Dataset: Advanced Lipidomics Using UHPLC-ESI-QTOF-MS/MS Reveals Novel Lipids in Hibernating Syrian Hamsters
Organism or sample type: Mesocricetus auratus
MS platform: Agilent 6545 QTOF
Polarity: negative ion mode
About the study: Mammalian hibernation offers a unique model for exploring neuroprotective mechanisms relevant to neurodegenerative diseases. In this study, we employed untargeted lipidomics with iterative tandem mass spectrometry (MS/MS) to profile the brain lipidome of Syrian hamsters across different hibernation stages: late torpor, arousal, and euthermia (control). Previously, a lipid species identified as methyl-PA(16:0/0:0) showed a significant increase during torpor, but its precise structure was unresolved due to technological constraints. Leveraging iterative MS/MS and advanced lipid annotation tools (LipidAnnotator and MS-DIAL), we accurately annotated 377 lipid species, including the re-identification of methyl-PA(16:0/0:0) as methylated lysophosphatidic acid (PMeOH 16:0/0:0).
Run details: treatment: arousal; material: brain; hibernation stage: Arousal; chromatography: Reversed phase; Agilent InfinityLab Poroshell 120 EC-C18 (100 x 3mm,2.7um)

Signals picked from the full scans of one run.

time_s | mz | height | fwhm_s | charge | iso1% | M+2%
52 | 168.102 | 3.1e3 | 3 | - | - | -
52 | 149.060 | 2.5e3 | 4 | - | - | -
52 | 363.123 | 1.7e3 | 5 | 1 | 39 | -
52 | 177.092 | 1.6e3 | 4 | - | - | -
52 | 421.164 | 1.5e3 | 4 | 1 | 41 | -
52 | 168.042 | 1.4e3 | 13 | - | - | -
52 | 333.078 | 1.3e3 | 5 | - | - | -
52 | 295.097 | 1.1e3 | 5 | - | - | -
52 | 197.118 | 1.0e3 | 6 | - | - | -
52 | 233.052 | 9.4e2 | 8 | - | - | -
52 | 333.113 | 8.4e2 | 3 | - | - | -
52 | 407.148 | 8.3e2 | 5 | - | - | -
52 | 359.222 | 7.6e2 | 8 | - | - | -
52 | 494.969 | 7.6e2 | 4 | - | - | -
52 | 255.067 | 7.5e2 | 3 | - | - | -
52 | 311.092 | 7.3e2 | 8 | - | - | -
52 | 393.171 | 7.0e2 | 7 | - | - | -
52 | 267.160 | 7.0e2 | 4 | - | - | -
52 | 321.113 | 3.6e3 | 3 | 1 | 32 | -
52 | 273.113 | 2.7e3 | 3 | 1 | 29 | -
52 | 198.113 | 2.5e3 | 2 | - | - | -
52 | 337.144 | 1.3e3 | 4 | - | - | -
52 | 309.112 | 1.0e3 | 4 | - | - | -
52 | 111.081 | 1.0e3 | 2 | - | - | -
52 | 155.070 | 9.6e2 | 3 | - | - | -
52 | 229.144 | 9.6e2 | 4 | - | - | -
52 | 195.050 | 7.4e2 | 11 | - | - | -
52 | 481.166 | 7.1e2 | 3 | - | - | -
53 | 108.021 | 5.4e3 | 3 | 1 | 11 | -
53 | 187.133 | 3.3e3 | 3 | - | - | -
53 | 374.221 | 1.8e3 | 10 | - | - | -
53 | 487.305 | 1.4e3 | 8 | 1 | 36 | 35
53 | 285.205 | 1.1e3 | 3 | - | - | -
53 | 386.955 | 1.0e3 | 2 | - | - | -
53 | 309.171 | 8.9e2 | 7 | - | - | -
53 | 406.961 | 8.2e2 | 3 | - | - | -
53 | 339.159 | 7.4e2 | 4 | - | - | -
53 | 131.035 | 7.3e2 | 15 | - | - | -
53 | 353.175 | 7.3e2 | 3 | - | - | -
53 | 165.040 | 2.5e3 | 9 | - | - | -
53 | 207.102 | 1.9e3 | 4 | - | - | -
53 | 165.978 | 1.5e3 | 2 | - | - | -
53 | 236.104 | 1.2e3 | 2 | - | - | -
53 | 221.153 | 1.2e3 | 3 | - | - | -
53 | 227.164 | 9.8e2 | 10 | - | - | -
53 | 347.129 | 8.7e2 | 4 | - | - | -
53 | 281.081 | 7.8e2 | 9 | - | - | -
54 | 257.081 | 4.0e3 | 3 | 1 | 25 | -
54 | 373.143 | 1.5e3 | 4 | 1 | 29 | -
54 | 386.025 | 9.5e2 | 3 | - | - | -
54 | 213.055 | 4.6e3 | 6 | 1 | 22 | -
54 | 165.055 | 2.5e3 | 3 | - | - | -
54 | 211.134 | 1.1e3 | 3 | - | - | -
54 | 480.969 | 9.8e2 | 4 | - | - | -
54 | 150.000 | 7.7e2 | 3 | - | - | -
54 | 544.964 | 7.1e2 | 3 | - | - | -
54 | 167.971 | 7.0e2 | 6 | - | - | -
55 | 221.130 | 1.2e3 | 3 | - | - | -
55 | 158.975 | 9.8e2 | 9 | - | - | -
55 | 424.951 | 9.0e2 | 2 | - | - | -
55 | 153.092 | 8.5e2 | 4 | - | - | -
55 | 228.161 | 8.4e2 | 5 | - | - | -
55 | 207.139 | 7.2e2 | 22 | - | - | -
55 | 239.128 | 1.8e3 | 2 | - | - | -
55 | 185.061 | 1.0e3 | 3 | - | - | -
55 | 195.138 | 9.6e2 | 3 | - | - | -
56 | 143.107 | 1.3e3 | 3 | - | - | -
56 | 201.149 | 8.9e2 | 6 | - | - | -
56 | 197.060 | 8.7e2 | 3 | - | - | -
56 | 152.035 | 2.8e3 | 4 | - | - | -
56 | 368.091 | 1.2e3 | 2 | - | - | -
56 | 243.159 | 8.1e2 | 3 | - | - | -
56 | 236.015 | 7.0e2 | 20 | - | - | -
57 | 213.150 | 1.2e3 | 8 | - | - | -
57 | 317.082 | 7.0e2 | 5 | - | - | -
57 | 227.065 | 9.5e2 | 6 | - | - | -
57 | 181.086 | 9.3e2 | 2 | - | - | -
57 | 418.972 | 7.7e2 | 3 | - | - | -
57 | 594.963 | 7.3e2 | 2 | - | - | -
58 | 154.062 | 3.6e3 | 17 | 1 | 10 | -
58 | 173.104 | 1.9e3 | 24 | - | - | -
58 | 151.995 | 1.6e3 | 17 | - | - | -
58 | 242.177 | 1.3e3 | 3 | - | - | -
58 | 247.043 | 1.3e3 | 2 | - | - | -
58 | 514.324 | 1.2e3 | 12 | - | - | -
58 | 239.164 | 6.9e2 | 8 | - | - | -
58 | 297.047 | 1.6e3 | 3 | - | - | -
58 | 241.180 | 1.0e3 | 7 | - | - | -
59 | 277.181 | 3.5e3 | 4 | 1 | 29 | -
59 | 335.222 | 1.2e3 | 4 | - | - | -
59 | 311.083 | 7.9e2 | 2 | - | - | -
59 | 317.138 | 1.7e3 | 2 | - | - | -
59 | 166.050 | 1.3e3 | 4 | - | - | -
59 | 277.144 | 1.0e3 | 3 | - | - | -
59 | 257.176 | 9.2e2 | 2 | - | - | -
59 | 313.237 | 8.3e2 | 4 | - | - | -
59 | 255.196 | 7.8e2 | 4 | - | - | -
60 | 215.165 | 7.5e2 | 6 | - | - | -
60 | 290.140 | 7.5e2 | 4 | - | - | -
60 | 537.344 | 7.6e2 | 13 | - | - | -
61 | 223.133 | 2.3e3 | 3 | - | - | -
61 | 223.027 | 2.7e3 | 4 | 1 | 14 | 11
61 | 409.107 | 2.1e3 | 6 | 1 | 31 | -
61 | 239.062 | 1.7e3 | 4 | - | - | -
61 | 401.239 | 1.1e3 | 11 | - | - | -
62 | 191.108 | 8.2e2 | 5 | - | - | -
62 | 269.212 | 1.8e3 | 18 | - | - | -
62 | 179.056 | 1.6e3 | 9 | - | - | -
62 | 131.082 | 1.2e3 | 22 | - | - | -
62 | 177.092 | 9.7e2 | 4 | - | - | -
63 | 145.098 | 1.6e3 | 27 | - | - | -
63 | 193.087 | 1.4e3 | 3 | - | - | -
65 | 329.046 | 5.0e3 | 3 | 1 | 18 | 19
65 | 161.006 | 2.2e3 | 32 | - | - | -
65 | 271.227 | 1.2e3 | 8 | - | - | -
65 | 178.972 | 1.0e3 | 7 | - | - | -
65 | 211.134 | 7.2e2 | 6 | - | - | -
66 | 341.210 | 8.3e2 | 5 | - | - | -
66 | 219.102 | 7.3e2 | 3 | - | - | -
68 | 343.227 | 5.0e3 | 7 | 1 | 21 | -
68 | 430.126 | 8.6e2 | 3 | - | - | -
68 | 298.931 | 1.2e3 | 17 | - | - | -
69 | 200.954 | 8.7e2 | 23 | - | - | -
69 | 263.164 | 7.7e2 | 3 | - | - | -
69 | 191.019 | 1.0e3 | 18 | - | - | -
70 | 371.065 | 1.3e3 | 3 | - | - | -
70 | 216.978 | 1.3e3 | 27 | - | - | -
70 | 317.212 | 7.7e2 | 7 | - | - | -
70 | 255.107 | 7.4e2 | 22 | - | - | -
70 | 227.100 | 7.2e2 | 26 | - | - | -
71 | 387.156 | 2.1e3 | 4 | 1 | 31 | -
71 | 267.196 | 7.3e2 | 7 | - | - | -
73 | 194.081 | 1.9e3 | 4 | - | - | -
73 | 159.010 | 7.0e2 | 8 | - | - | -
73 | 160.010 | 8.0e2 | 17 | - | - | -
74 | 265.147 | 2.9e3 | 4 | 1 | 20 | -
75 | 289.086 | 1.8e3 | 6 | 1 | 28 | -
75 | 297.153 | 1.1e3 | 7 | - | - | -
76 | 185.155 | 2.0e3 | 3 | - | - | -
76 | 299.026 | 7.9e2 | 7 | - | - | -
77 | 208.098 | 3.3e3 | 3 | 1 | 16 | -
77 | 385.141 | 9.9e2 | 3 | - | - | -
77 | 428.208 | 1.1e3 | 4 | 1 | 39 | -
80 | 223.024 | 8.2e2 | 9 | - | - | -
82 | 297.243 | 3.0e3 | 5 | 1 | 23 | -
82 | 223.170 | 7.8e2 | 2 | - | - | -
83 | 295.227 | 1.7e3 | 5 | - | - | -
84 | 309.173 | 1.4e3 | 4 | - | - | -
85 | 167.975 | 2.7e3 | 146 | - | - | -
85 | 233.154 | 2.1e3 | 3 | - | - | -
85 | 317.211 | 9.6e2 | 4 | - | - | -
85 | 396.218 | 9.5e2 | 3 | - | - | -
86 | 299.258 | 8.2e2 | 10 | - | - | -
88 | 223.026 | 1.1e3 | 7 | - | - | -
88 | 312.172 | 8.9e2 | 9 | - | - | -
88 | 341.211 | 8.1e2 | 4 | - | - | -
89 | 319.228 | 1.9e3 | 5 | - | - | -
89 | 485.068 | 9.7e2 | 3 | - | - | -
89 | 250.144 | 5.1e3 | 3 | 1 | 12 | -
90 | 353.200 | 9.4e2 | 3 | - | - | -
90 | 343.227 | 1.3e3 | 4 | - | - | -
94 | 269.212 | 1.4e3 | 4 | - | - | -
96 | 342.893 | 6.9e2 | 17 | - | - | -
97 | 165.040 | 1.5e3 | 5 | - | - | -
97 | 149.009 | 8.6e2 | 3 | - | - | -
98 | 223.026 | 1.3e3 | 4 | - | - | -
98 | 590.249 | 1.1e3 | 5 | 1 | 41 | -
98 | 362.290 | 7.3e2 | 4 | - | - | -
99 | 433.316 | 1.6e3 | 9 | - | - | -
100 | 619.288 | 1.8e3 | 3 | 1 | 35 | -
100 | 285.044 | 7.9e2 | 4 | - | - | -
100 | 373.045 | 7.0e2 | 11 | - | - | -
101 | 246.981 | 7.4e2 | 43 | - | - | -
101 | 285.181 | 2.7e3 | 386 | 1 | 23 | -
102 | 555.271 | 1.6e3 | 4 | 1 | 43 | -
102 | 326.187 | 8.8e2 | 6 | - | - | -
103 | 293.178 | 1.5e3 | 4 | - | - | -
103 | 410.237 | 1.0e3 | 3 | - | - | -
104 | 221.154 | 1.2e3 | 3 | - | - | -
104 | 431.301 | 3.0e3 | 6 | 1 | 34 | -
106 | 360.254 | 1.0e3 | 4 | - | - | -
107 | 271.228 | 7.7e2 | 8 | - | - | -
108 | 531.213 | 3.7e3 | 4 | 1 | 35 | 11
109 | 282.957 | 2.0e3 | 65 | - | - | -
112 | 446.963 | 1.2e3 | 42 | - | - | -
112 | 264.904 | 7.5e2 | 8 | - | - | -
112 | 1043.970 | 7.1e2 | 58 | - | - | -
113 | 223.021 | 7.7e2 | 13 | - | - | -
114 | 124.966 | 2.9e3 | 94 | - | - | -
114 | 432.305 | 7.9e2 | 3 | - | - | -
115 | 223.025 | 6.9e2 | 2 | - | - | -
116 | 626.346 | 1.3e3 | 4 | 1 | 39 | -
116 | 217.002 | 2.8e3 | 228 | - | - | -
116 | 552.330 | 1.7e3 | 5 | 1 | 23 | -
116 | 169.972 | 9.6e2 | 35 | - | - | -
117 | 388.285 | 1.2e3 | 4 | - | - | -
117 | 242.902 | 1.4e3 | 26 | - | - | -
118 | 160.934 | 1.4e3 | 76 | - | - | -
118 | 180.940 | 2.0e3 | 63 | - | - | -
119 | 342.264 | 3.5e3 | 4 | 1 | 26 | -
